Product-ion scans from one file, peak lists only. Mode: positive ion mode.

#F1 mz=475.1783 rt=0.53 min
m/z 475.178  100.0, 335.093  12.7, 317.082  4.0, 293.155  2.8, 72.882  2.2.

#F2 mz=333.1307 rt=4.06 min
m/z 333.134  100.0, 271.130  45.5, 273.109  6.5, 162.997  3.3, 145.094  3.3.

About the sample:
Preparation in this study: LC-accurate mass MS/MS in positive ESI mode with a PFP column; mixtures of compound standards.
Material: mixture of reference compounds (metabolites and exposome chemicals)
Run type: standard
Method: positive ESI, PFP column
Data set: 2022 CASMI Contest - Raw Data
